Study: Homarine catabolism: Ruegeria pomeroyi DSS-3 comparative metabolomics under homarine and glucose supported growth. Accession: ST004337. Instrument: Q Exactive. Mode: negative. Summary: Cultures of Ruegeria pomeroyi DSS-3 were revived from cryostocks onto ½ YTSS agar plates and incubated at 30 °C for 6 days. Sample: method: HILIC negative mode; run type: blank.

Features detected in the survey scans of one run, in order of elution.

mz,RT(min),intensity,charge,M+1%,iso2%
206.057,24.24,1.7e5,-,-,-
125.071,24.24,1.3e5,-,-,-
231.088,24.24,1.1e5,-,-,-
251.078,24.24,1.1e5,-,-,-
136.998,24.24,1.0e5,-,-,-
169.051,24.24,9.4e4,-,-,-
194.068,24.24,9.3e4,-,-,-
247.083,24.24,9.2e4,-,-,-
163.070,24.24,9.1e4,-,-,-
151.070,24.24,8.2e4,-,-,-
125.046,24.24,7.9e4,-,-,-
185.082,24.24,7.9e4,-,-,-
115.022,24.24,7.7e4,-,-,-
211.047,24.24,7.1e4,-,-,-
276.074,24.24,6.5e4,-,-,-
264.074,24.24,5.8e4,-,-,-
190.081,24.24,5.3e4,-,-,-
96.032,24.26,1.7e5,-,-,-
184.036,24.26,1.6e5,-,-,-
142.050,24.26,1.0e5,-,-,-
178.073,24.26,8.8e4,-,-,-
101.006,24.26,5.9e4,-,-,-
123.030,24.27,2.2e5,-,-,-
155.056,24.27,7.7e4,-,-,-
208.083,24.27,7.1e4,-,-,-
141.049,24.27,6.5e4,-,-,-
146.054,24.27,6.4e4,-,-,-
205.036,24.27,5.9e4,-,-,-
172.969,24.29,1.1e5,-,-,-
250.094,24.29,8.3e4,-,-,-
108.008,24.29,8.2e4,-,-,-
321.095,24.29,8.0e4,-,-,-
208.072,24.31,1.5e5,-,-,-
186.051,24.31,1.4e5,-,-,-
140.054,24.31,8.4e4,-,-,-
140.009,24.31,8.2e4,-,-,-
115.998,24.31,7.1e4,-,-,-
162.041,24.31,6.7e4,-,-,-
154.050,24.31,5.1e4,-,-,-
61.998,24.32,1.1e5,-,-,-
122.043,24.34,1.3e5,-,-,-
163.025,24.34,1.3e5,-,-,-
96.044,24.34,1.2e5,-,-,-
146.046,24.34,6.7e4,-,-,-
294.084,24.34,6.4e4,-,-,-
172.976,24.34,6.2e4,-,-,-
129.066,24.35,6.5e4,-,-,-
121.998,24.35,5.2e4,-,-,-
124.022,24.37,8.1e4,-,-,-
121.028,24.39,1.4e5,-,-,-
192.052,24.39,7.9e4,-,-,-
228.070,24.39,6.1e4,-,-,-
104.024,24.40,3.2e5,-,-,-
61.988,24.40,1.6e5,-,-,-
139.061,24.40,1.1e5,-,-,-
149.082,24.40,7.2e4,-,-,-
152.034,24.40,7.1e4,-,-,-
267.073,24.40,6.9e4,-,-,-
103.029,24.42,1.0e5,-,-,-
127.998,24.42,9.6e4,-,-,-
63.961,24.42,8.3e4,-,-,-
234.099,24.42,8.1e4,-,-,-
79.016,24.42,8.1e4,-,-,-
166.053,24.42,7.4e4,-,-,-
139.025,24.42,6.9e4,-,-,-
83.993,24.42,5.1e4,-,-,-
77.013,24.45,1.4e5,-,-,-
156.029,24.45,9.8e4,-,-,-
226.047,24.45,5.8e4,-,-,-
119.048,24.45,5.7e4,-,-,-
151.070,24.45,5.7e4,-,-,-
88.039,24.46,1.2e5,-,-,-
234.063,24.46,1.1e5,-,-,-
200.067,24.46,9.5e4,-,-,-
181.025,24.46,9.2e4,-,-,-
283.264,24.46,7.9e4,-,-,-
177.030,24.46,6.8e4,-,-,-
186.041,24.46,4.8e4,-,-,-
204.052,24.48,1.2e5,-,-,-
64.005,24.48,9.9e4,-,-,-
202.061,24.48,9.2e4,-,-,-
264.074,24.48,8.4e4,-,-,-
108.027,24.49,1.8e5,-,-,-
93.045,24.49,1.4e5,-,-,-
236.079,24.49,1.1e5,-,-,-
61.016,24.49,9.2e4,-,-,-
242.068,24.49,7.5e4,-,-,-
204.041,24.49,6.1e4,-,-,-
117.020,24.51,1.9e5,-,-,-
206.068,24.51,1.5e5,-,-,-
151.025,24.51,1.4e5,-,-,-
125.046,24.51,1.2e5,-,-,-
104.034,24.51,1.2e5,-,-,-
214.081,24.51,8.3e4,-,-,-
167.065,24.51,8.3e4,-,-,-
152.082,24.51,6.5e4,-,-,-
213.062,24.51,6.4e4,-,-,-
259.095,24.51,6.0e4,-,-,-
163.070,24.51,5.7e4,-,-,-
100.998,24.53,2.9e5,-,-,-
